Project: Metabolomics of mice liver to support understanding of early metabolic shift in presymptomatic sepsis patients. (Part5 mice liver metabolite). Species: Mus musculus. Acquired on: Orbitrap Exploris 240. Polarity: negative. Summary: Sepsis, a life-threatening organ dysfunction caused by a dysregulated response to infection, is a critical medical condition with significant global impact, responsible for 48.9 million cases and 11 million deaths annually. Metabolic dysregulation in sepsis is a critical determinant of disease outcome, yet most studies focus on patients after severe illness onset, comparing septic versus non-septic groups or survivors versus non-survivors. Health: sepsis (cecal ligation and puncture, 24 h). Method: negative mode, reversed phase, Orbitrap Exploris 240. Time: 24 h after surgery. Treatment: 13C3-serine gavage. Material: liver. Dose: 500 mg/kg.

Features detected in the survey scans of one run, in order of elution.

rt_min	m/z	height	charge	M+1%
1.26	307.915	1.5e5	-	-
1.26	187.038	1.2e5	-	-
1.26	301.926	1.0e5	-	-
1.26	241.947	8.6e4	-	-
1.26	158.847	8.3e4	-	-
1.26	323.979	7.0e4	-	-
1.26	247.810	6.9e4	-	-
1.26	189.035	5.0e4	-	-
1.26	237.883	4.9e4	-	-
1.26	339.110	4.6e4	-	-
1.26	244.878	3.7e4	-	-
1.27	116.929	2.1e5	-	-
1.27	323.060	1.9e5	1	15
1.27	194.103	1.4e5	-	-
1.27	277.973	1.4e5	-	-
1.27	209.067	1.3e5	-	-
1.27	313.950	1.3e5	1	14
1.27	249.978	6.5e4	-	-
1.27	247.040	6.5e4	-	-
1.27	260.089	5.8e4	-	-
1.27	178.880	5.4e4	-	-
1.27	249.020	4.4e4	-	-
1.27	221.025	3.8e4	-	-
1.29	308.099	1.6e5	-	-
1.29	180.973	1.5e5	-	-
1.29	159.869	1.5e5	-	-
1.29	203.067	1.0e5	-	-
1.29	297.955	1.0e5	-	-
1.29	162.077	4.9e4	-	-
1.30	333.932	2.0e5	1	12
1.30	174.088	1.2e5	-	-
1.30	165.844	1.0e5	-	-
1.30	129.867	9.7e4	-	-
1.30	131.083	9.7e4	-	-
1.30	213.873	6.3e4	-	-
1.30	179.842	5.4e4	-	-
1.30	203.844	5.0e4	-	-
1.30	228.846	4.9e4	-	-
1.30	220.814	4.4e4	-	-
1.30	177.845	4.0e4	-	-
1.30	193.816	3.8e4	-	-
1.30	230.843	3.8e4	-	-
1.30	218.817	3.5e4	-	-
1.31	257.819	1.5e5	-	-
1.31	164.039	1.2e5	-	-
1.31	189.858	9.0e4	-	-
1.31	293.013	7.8e4	-	-
1.31	275.002	6.2e4	-	-
1.31	161.009	6.0e4	-	-
1.31	214.996	4.3e4	-	-
1.31	357.104	3.5e4	-	-
1.32	247.963	1.9e5	-	-
1.32	283.939	1.6e5	-	-
1.32	187.861	1.4e5	-	-
1.32	183.848	1.4e5	-	-
1.32	277.905	1.1e5	-	-
1.32	271.915	9.8e4	-	-
1.32	185.845	9.8e4	-	-
1.32	244.142	8.4e4	-	-
1.32	293.968	7.4e4	-	-
1.32	265.015	5.4e4	-	-
1.32	296.917	4.9e4	-	-
1.32	285.936	4.3e4	-	-
1.33	380.924	9.9e4	1	9
1.33	149.046	7.6e4	-	-
1.33	247.986	5.0e4	-	-
1.33	145.062	4.7e4	-	-
1.33	290.047	4.2e4	-	-
1.34	220.083	2.3e5	-	-
1.34	319.000	1.5e5	1	14
1.34	345.864	1.4e5	-	-
1.34	110.985	1.4e5	-	-
1.34	347.860	1.3e5	-	-
1.34	266.088	8.4e4	-	-
1.34	284.948	8.3e4	-	-
1.34	175.072	8.1e4	-	-
1.34	233.078	7.3e4	-	-
1.34	313.881	6.8e4	-	-
1.34	216.099	6.5e4	-	-
1.34	354.976	6.3e4	-	-
1.34	459.024	4.6e4	-	-
1.34	307.892	4.4e4	-	-
1.34	365.005	4.3e4	-	-
1.34	230.151	4.1e4	-	-
1.35	110.976	8.3e4	-	-
1.35	254.986	7.3e4	-	-
1.35	306.083	4.2e4	-	-
1.36	114.031	7.0e4	-	-
1.36	368.059	5.5e4	-	-
1.36	141.868	4.2e4	-	-
1.36	97.004	4.1e4	-	-
1.38	217.902	2.1e5	-	-
1.38	179.928	1.7e5	-	-
1.38	238.858	6.3e4	-	-
1.38	189.957	6.1e4	-	-
1.38	181.925	5.5e4	-	-
1.38	225.934	4.7e4	-	-
1.38	254.935	4.3e4	-	-
1.39	152.120	1.7e5	-	-
1.39	189.088	1.5e5	-	-
1.39	300.040	1.4e5	-	-
1.39	166.029	1.2e5	-	-
1.39	256.955	9.5e4	-	-
1.39	313.952	4.9e4	-	-
1.40	126.881	2.2e5	-	-
1.40	146.082	2.0e5	-	-
1.40	170.871	1.8e5	-	-
1.40	136.910	1.5e5	-	-
1.40	128.878	1.5e5	-	-
1.40	172.868	1.3e5	-	-
1.40	180.900	1.1e5	-	-
1.40	349.868	7.5e4	1	13
1.40	138.907	6.1e4	-	-
1.40	210.885	4.9e4	-	-
1.40	212.882	4.4e4	-	-
1.40	182.897	3.8e4	-	-
1.40	246.955	3.6e4	-	-
1.41	261.073	1.3e5	-	-
1.41	558.065	6.3e4	-	-
1.41	240.855	5.1e4	-	-
1.42	219.846	2.3e5	-	-
1.42	265.851	5.4e4	-	-
1.42	243.900	3.7e4	-	-
1.42	275.918	3.6e4	-	-
1.42	213.889	3.6e4	-	-
1.43	221.843	1.5e5	-	-
1.43	187.873	1.1e5	-	-
1.43	189.870	8.3e4	-	-
1.43	233.078	7.2e4	-	-
1.43	238.875	6.3e4	-	-
1.43	123.878	5.8e4	-	-
1.43	213.873	5.8e4	-	-
1.43	143.884	4.7e4	-	-
1.43	148.879	4.6e4	-	-
1.43	169.907	4.2e4	-	-
1.43	228.846	4.0e4	-	-
1.43	248.903	3.9e4	-	-
1.43	145.881	3.8e4	-	-
1.43	301.906	3.7e4	-	-
1.46	302.147	3.5e4	-	-
1.47	232.931	2.3e5	1	17
1.47	417.917	2.3e5	1	25
1.47	142.051	2.2e5	-	-
1.47	188.942	1.8e5	1	15
1.47	159.077	1.7e5	-	-
1.47	267.994	1.5e5	-	-
1.47	220.083	1.3e5	-	-
1.47	343.995	1.2e5	1	13
1.47	214.989	1.1e5	-	-
1.47	175.942	1.1e5	-	-
1.47	229.937	9.7e4	-	-
1.47	185.947	9.7e4	-	-
1.47	258.979	9.4e4	-	-
1.47	116.072	8.9e4	-	-
1.47	143.952	8.3e4	-	-
1.47	157.931	8.3e4	-	-
1.47	266.088	6.8e4	-	-
1.47	299.919	5.6e4	-	-
1.47	203.067	5.3e4	-	-
1.47	371.912	5.0e4	-	-
1.47	189.940	4.8e4	-	-
1.47	141.936	4.1e4	-	-
1.47	246.109	4.0e4	-	-
1.47	215.997	3.9e4	-	-
1.48	249.958	1.7e5	-	-
1.48	239.930	1.1e5	-	-
1.48	173.057	3.9e4	-	-
1.48	580.851	3.6e4	-	-
1.50	308.971	1.8e5	1	14
1.50	209.834	1.5e5	-	-
1.50	247.962	1.4e5	-	-
1.50	380.924	1.4e5	-	-
1.50	382.921	1.2e5	-	-
1.50	100.934	1.1e5	-	-
1.50	129.867	9.6e4	-	-
1.50	119.035	9.4e4	-	-
1.50	348.941	7.3e4	-	-
1.50	149.045	6.0e4	-	-
1.50	384.918	4.4e4	-	-
1.50	296.917	4.0e4	-	-
1.50	101.024	4.0e4	-	-
1.51	319.000	1.6e5	1	15
1.51	163.847	1.5e5	-	-
1.51	365.005	1.3e5	1	14
1.51	187.874	1.0e5	-	-
1.51	189.870	7.5e4	-	-
1.51	228.846	6.6e4	-	-
1.53	161.850	1.5e5	-	-
1.53	238.875	1.3e5	-	-
1.53	199.899	1.3e5	-	-
1.53	219.863	1.1e5	-	-
1.53	153.913	1.0e5	-	-
1.53	271.895	6.8e4	-	-
1.53	148.879	6.5e4	-	-
1.53	220.909	5.9e4	-	-
1.53	213.873	5.6e4	-	-
1.53	123.878	5.3e4	-	-
1.53	281.924	4.9e4	-	-
1.53	293.885	4.7e4	-	-
1.53	165.844	4.6e4	-	-
1.53	230.843	4.5e4	-	-
1.53	291.952	4.4e4	-	-
1.53	143.884	4.2e4	-	-
1.53	193.877	4.0e4	-	-
1.53	141.913	3.9e4	-	-
1.53	283.856	3.7e4	-	-
1.53	265.890	3.6e4	-	-
1.54	129.936	1.8e5	-	-
1.54	123.902	1.4e5	-	-
1.54	248.904	9.6e4	-	-
1.54	133.907	7.9e4	-	-
1.54	173.926	7.3e4	-	-
1.54	303.913	5.9e4	-	-
1.54	91.912	5.0e4	-	-
1.54	158.908	4.7e4	-	-
1.54	252.916	4.2e4	-	-
1.54	119.908	4.0e4	-	-
1.55	233.930	2.0e5	-	-
1.55	170.941	1.9e5	-	-
1.55	428.092	1.6e5	-	-
1.55	188.941	1.6e5	-	-
1.55	189.088	1.1e5	-	-
1.55	229.937	1.1e5	-	-
1.55	143.935	1.1e5	-	-
1.55	360.152	1.0e5	-	-
1.55	154.947	1.0e5	-	-
1.55	191.020	9.7e4	-	-
1.55	261.073	9.4e4	-	-
1.55	143.952	8.9e4	-	-
1.55	185.947	8.0e4	-	-
1.55	157.931	8.0e4	-	-
1.55	175.942	7.9e4	-	-
1.55	142.051	7.1e4	-	-
1.55	162.893	6.7e4	-	-
1.55	196.941	5.7e4	-	-
1.55	352.853	5.6e4	-	-
1.55	186.934	5.3e4	-	-
1.55	141.936	4.8e4	-	-
1.55	160.893	4.1e4	-	-
1.55	200.933	3.5e4	-	-
1.56	228.994	1.7e5	-	-
1.56	99.009	1.1e5	-	-
1.56	254.015	8.1e4	-	-
1.56	289.937	7.2e4	-	-
1.56	287.002	7.2e4	-	-
1.56	325.913	6.3e4	-	-
1.56	129.019	5.7e4	-	-
1.56	279.908	5.4e4	-	-
1.56	112.988	5.3e4	-	-
1.57	315.885	1.3e5	-	-
1.57	290.088	8.4e4	-	-
1.57	317.881	7.0e4	-	-
1.59	222.910	1.0e5	-	-
1.59	339.838	9.8e4	-	-
1.59	177.913	9.2e4	-	-
1.59	259.876	7.7e4	-	-
1.59	232.939	7.5e4	-	-
1.59	159.011	7.0e4	-	-
1.59	71.014	5.3e4	-	-
1.59	390.870	4.7e4	-	-
1.59	215.937	4.3e4	-	-
1.59	224.907	4.1e4	-	-
1.59	227.937	3.5e4	-	-
1.61	257.879	1.4e5	-	-
1.61	125.018	9.5e4	-	-
1.61	228.081	4.7e4	-	-
1.62	275.089	2.1e5	-	-
1.62	207.051	4.4e4	-	-
1.63	257.819	1.0e5	-	-
1.64	221.842	1.5e5	-	-
1.64	255.822	1.1e5	-	-
1.67	163.847	2.3e5	-	-
1.67	228.846	7.6e4	-	-
1.67	230.843	5.2e4	-	-
1.67	119.907	4.1e4	-	-
1.67	287.926	3.5e4	-	-
1.67	177.845	3.5e4	-	-
1.70	116.928	2.3e5	-	-
1.70	303.913	6.8e4	-	-
1.71	161.850	2.2e5	-	-
1.71	143.884	7.3e4	-	-
1.71	226.901	6.1e4	-	-
1.71	210.879	5.8e4	-	-
1.71	136.902	4.3e4	-	-
1.74	219.863	1.9e5	-	-
1.74	187.874	1.8e5	-	-
1.74	213.873	9.7e4	-	-
1.74	293.885	8.7e4	-	-
1.74	265.890	8.4e4	-	-
1.74	91.912	7.6e4	-	-
1.74	275.919	6.9e4	-	-
1.74	252.916	6.7e4	-	-
1.74	155.910	4.2e4	-	-
1.74	179.842	3.8e4	-	-
1.75	201.136	1.5e5	-	-
1.76	157.872	2.0e5	-	-
1.76	231.871	7.7e4	-	-
1.76	265.851	5.6e4	-	-
1.76	141.912	5.3e4	-	-
1.76	461.794	4.2e4	-	-
1.77	494.790	6.5e4	-	-
1.77	656.715	5.8e4	1	33
1.77	338.859	5.2e4	-	-
1.77	315.864	4.8e4	-	-
1.77	334.838	4.5e4	-	-
1.79	223.902	1.2e5	-	-
1.79	248.904	8.1e4	-	-
1.79	498.785	4.4e4	-	-
1.79	230.114	4.0e4	-	-
1.80	123.902	1.5e5	-	-
1.80	133.907	1.1e5	-	-
1.80	465.787	8.5e4	-	-
1.80	240.872	5.6e4	-	-
1.80	463.794	5.3e4	-	-
1.80	125.899	5.1e4	-	-
1.80	254.982	4.0e4	-	-
1.81	322.044	1.3e5	-	-
1.82	126.881	1.6e5	-	-
1.82	232.931	1.0e5	-	-
1.82	243.942	4.0e4	-	-
1.82	149.887	3.6e4	-	-
1.83	250.965	2.4e5	-	-
1.83	446.061	2.3e5	-	-
1.83	328.982	2.3e5	1	16
1.83	400.055	2.2e5	-	-
1.83	270.010	2.2e5	-	-
1.83	361.136	1.8e5	1	19
1.83	251.974	1.7e5	-	-
1.83	240.937	1.5e5	-	-
1.83	582.866	1.2e5	1	27
1.83	374.987	9.7e4	-	-
1.83	252.962	9.4e4	-	-
1.83	242.934	9.3e4	-	-
1.83	307.000	9.1e4	-	-
1.83	318.953	8.3e4	-	-
1.83	258.999	7.8e4	-	-
1.83	158.908	7.5e4	-	-
1.83	188.941	7.3e4	1	20
1.83	373.927	7.3e4	-	-
1.83	273.972	6.8e4	-	-
1.83	103.920	6.6e4	-	-
1.83	213.918	6.4e4	-	-
1.83	241.945	5.7e4	-	-
1.83	276.913	5.7e4	-	-
1.83	253.971	5.5e4	-	-
1.83	278.910	5.3e4	-	-
1.83	242.015	5.1e4	-	-
1.83	407.932	5.0e4	-	-
1.83	218.013	4.7e4	-	-
1.83	378.930	4.7e4	-	-
1.83	205.968	4.5e4	-	-
1.83	232.041	4.4e4	-	-
1.83	277.984	4.4e4	-	-
1.83	203.889	4.4e4	-	-
1.83	89.941	4.2e4	-	-
1.83	319.960	4.1e4	-	-
1.83	157.931	3.9e4	-	-
1.83	284.992	3.6e4	-	-
1.84	276.139	4.3e4	-	-
1.85	134.988	9.5e4	-	-
1.85	187.861	8.0e4	-	-
1.85	179.981	3.9e4	-	-
1.85	346.865	3.9e4	-	-
1.85	210.950	3.7e4	-	-
1.85	153.900	3.6e4	-	-
1.87	344.866	6.2e4	-	-
1.87	207.976	4.2e4	-	-
1.87	248.887	3.9e4	-	-
1.87	197.890	3.6e4	-	-
1.88	220.909	5.3e4	-	-
1.89	116.928	1.8e5	-	-
1.89	381.091	7.9e4	-	-
1.89	303.913	7.3e4	-	-
1.90	203.104	2.2e5	-	-
1.90	336.859	1.4e5	1	13
1.90	307.856	1.2e5	-	-
1.90	453.786	4.9e4	1	18
1.90	348.026	3.4e4	-	-
1.91	180.900	1.4e5	-	-
1.91	272.173	6.3e4	-	-
1.91	326.830	6.0e4	-	-
1.91	182.897	5.3e4	-	-
1.91	212.882	3.8e4	-	-
1.92	219.845	2.4e5	-	-
1.92	229.874	2.2e5	-	-
1.92	239.903	1.2e5	-	-
1.92	136.910	1.2e5	-	-
1.92	238.858	6.1e4	-	-
1.92	185.845	5.7e4	-	-
1.92	246.965	4.1e4	-	-
1.92	210.884	4.1e4	-	-
1.92	178.880	3.8e4	-	-
1.94	221.842	1.8e5	-	-
1.94	170.833	9.5e4	-	-
1.94	183.848	9.4e4	-	-
1.94	257.914	6.9e4	-	-
1.94	305.992	6.8e4	-	-
1.94	272.958	6.8e4	-	-
1.94	128.035	6.4e4	-	-
1.94	189.858	5.7e4	-	-
